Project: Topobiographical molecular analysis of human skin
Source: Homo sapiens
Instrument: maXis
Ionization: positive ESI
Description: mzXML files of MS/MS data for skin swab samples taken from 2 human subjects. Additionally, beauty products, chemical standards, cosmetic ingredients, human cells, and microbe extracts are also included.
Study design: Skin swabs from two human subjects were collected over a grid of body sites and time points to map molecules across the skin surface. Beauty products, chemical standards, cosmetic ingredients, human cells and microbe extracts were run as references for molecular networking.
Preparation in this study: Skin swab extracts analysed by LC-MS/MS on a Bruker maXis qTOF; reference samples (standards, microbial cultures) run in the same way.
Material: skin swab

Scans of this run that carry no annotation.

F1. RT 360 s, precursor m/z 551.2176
105.034 [40], 106.035 [2], 149.060 [100], 150.063 [15], 193.086 [52], 194.091 [8], 341.104 [8], 342.105 [4]
385.125 [4], 386.127 [2]

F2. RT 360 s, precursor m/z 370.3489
106.086 [45], 109.096 [26], 141.129 [41], 226.212 [26], 268.236 [26], 268.262 [26], 309.279 [100], 310.283 [50]
353.280 [58], 354.336 [47]

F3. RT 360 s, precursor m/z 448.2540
96.868 [9], 105.033 [35], 149.061 [63], 163.076 [100], 164.079 [18], 178.997 [8], 188.030 [8], 258.992 [8]
288.085 [8], 425.228 [8]

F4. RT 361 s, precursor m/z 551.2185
105.034 [29], 149.059 [100], 150.062 [20], 163.077 [10], 193.084 [66], 194.090 [6], 341.105 [14], 342.101 [9]
385.126 [9], 549.354 [6]

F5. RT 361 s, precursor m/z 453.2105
124.079 [54], 133.088 [68], 166.096 [54], 177.093 [70], 187.148 [54], 197.012 [56], 270.160 [64], 277.215 [70]
428.180 [62], 451.307 [100]

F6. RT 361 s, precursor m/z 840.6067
119.087 [52], 121.064 [69], 133.086 [77], 159.118 [52], 233.191 [79], 238.141 [54], 670.364 [54], 823.530 [71]
823.543 [100], 824.531 [56]

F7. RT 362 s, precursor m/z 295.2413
105.071 [17], 107.085 [13], 121.103 [19], 135.116 [15], 149.131 [25], 179.143 [100], 180.145 [17], 235.168 [20]
277.217 [89], 278.219 [26]

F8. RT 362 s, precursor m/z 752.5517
105.035 [67], 411.130 [54], 437.757 [56], 454.223 [69], 572.227 [54], 581.793 [56], 734.417 [52], 735.494 [100]
736.487 [54], 737.485 [83]

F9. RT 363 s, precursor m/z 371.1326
105.034 [100], 106.038 [12], 163.075 [82], 164.080 [11], 190.999 [5], 235.006 [8], 295.047 [7], 309.095 [10]
311.058 [6], 369.111 [8]

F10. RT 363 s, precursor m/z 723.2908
105.035 [3], 163.073 [3], 205.125 [2], 379.145 [2], 381.110 [100], 382.113 [28], 383.111 [14], 384.115 [3]
604.215 [2]

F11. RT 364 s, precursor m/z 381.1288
105.033 [100], 163.077 [27], 193.969 [14], 233.999 [14], 252.009 [11], 272.020 [13], 310.049 [43], 316.008 [16]
328.056 [24], 334.013 [20]

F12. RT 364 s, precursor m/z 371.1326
105.034 [80], 106.038 [11], 163.076 [100], 164.079 [6], 239.007 [6], 253.018 [5], 283.266 [8], 309.096 [6]
311.093 [5], 369.152 [6]

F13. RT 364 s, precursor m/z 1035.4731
105.034 [13], 387.152 [21], 405.163 [17], 571.242 [15], 572.248 [11], 589.254 [12], 693.277 [100], 694.281 [33]
695.280 [18], 711.286 [17]

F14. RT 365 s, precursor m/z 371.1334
105.034 [100], 106.039 [9], 163.075 [99], 164.078 [21], 253.013 [11], 283.262 [12], 293.032 [13], 309.096 [20]
339.029 [9], 353.270 [12]

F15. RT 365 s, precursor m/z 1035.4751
105.033 [16], 163.075 [17], 351.130 [14], 369.141 [21], 387.152 [19], 405.160 [18], 571.242 [29], 693.277 [100]
694.278 [64], 695.278 [27]

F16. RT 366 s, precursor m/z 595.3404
105.033 [35], 177.092 [100], 273.170 [73], 274.175 [26], 377.195 [72], 378.197 [16], 401.214 [64], 473.278 [32]
474.266 [19], 577.302 [21]

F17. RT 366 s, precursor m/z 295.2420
133.102 [13], 147.117 [20], 151.112 [59], 161.131 [14], 179.140 [18], 207.138 [19], 231.212 [34], 249.220 [50]
277.215 [100], 278.220 [29]

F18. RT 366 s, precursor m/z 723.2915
105.072 [3], 145.101 [3], 163.078 [3], 381.110 [100], 382.114 [30], 383.112 [11], 384.111 [4]

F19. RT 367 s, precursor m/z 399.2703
101.096 [7], 105.033 [7], 143.011 [15], 163.075 [73], 199.073 [100], 200.078 [11], 245.231 [7], 299.161 [93]
300.165 [10], 365.276 [7]

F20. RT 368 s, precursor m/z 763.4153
146.979 [6], 163.074 [6], 221.054 [7], 321.143 [8], 322.146 [6], 365.136 [11], 366.137 [6], 377.117 [8]
421.233 [100], 422.236 [21]

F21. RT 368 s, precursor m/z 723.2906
183.115 [2], 227.128 [3], 381.111 [100], 382.113 [21], 383.110 [15], 384.111 [4]

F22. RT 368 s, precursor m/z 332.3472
91.055 [26], 149.060 [100], 155.149 [25], 163.111 [27], 204.184 [25], 244.217 [43], 253.017 [30], 280.146 [35]
311.062 [35], 313.092 [51]

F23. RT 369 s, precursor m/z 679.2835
337.105 [38], 337.209 [6], 338.109 [8], 339.109 [3], 365.136 [100], 366.140 [19], 367.147 [5]

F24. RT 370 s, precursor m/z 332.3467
92.061 [6], 105.034 [28], 133.103 [7], 149.058 [100], 185.132 [6], 233.228 [7], 240.268 [13], 278.246 [6]
293.215 [6], 315.262 [6]

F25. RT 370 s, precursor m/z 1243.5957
501.294 [65], 763.351 [69], 824.400 [81], 1003.464 [84], 1063.474 [81], 1065.465 [71], 1123.502 [83], 1124.525 [91]
1183.527 [100], 1184.534 [76]

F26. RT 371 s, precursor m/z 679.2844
319.198 [2], 335.215 [4], 337.105 [52], 337.205 [2], 338.107 [16], 338.209 [3], 365.136 [100], 366.139 [31]
367.142 [3], 677.344 [3]

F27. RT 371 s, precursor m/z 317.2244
105.033 [54], 106.037 [12], 123.115 [16], 149.060 [100], 150.062 [16], 169.124 [17], 171.070 [11], 245.228 [12]
263.235 [23], 297.022 [12]

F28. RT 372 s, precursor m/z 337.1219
137.100 [15], 149.068 [17], 199.169 [16], 233.187 [15], 295.160 [22], 311.082 [15], 320.192 [23], 320.284 [20]
335.127 [100], 335.219 [20]

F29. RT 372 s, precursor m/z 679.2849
119.050 [2], 142.943 [2], 319.200 [2], 337.106 [40], 337.207 [4], 338.110 [14], 365.137 [100], 366.140 [21]
367.138 [9], 645.425 [2]

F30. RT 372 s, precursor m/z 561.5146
119.081 [45], 121.101 [100], 149.063 [57], 202.126 [52], 219.068 [45], 265.164 [45], 307.267 [59], 319.264 [50]
456.273 [48], 544.482 [55]
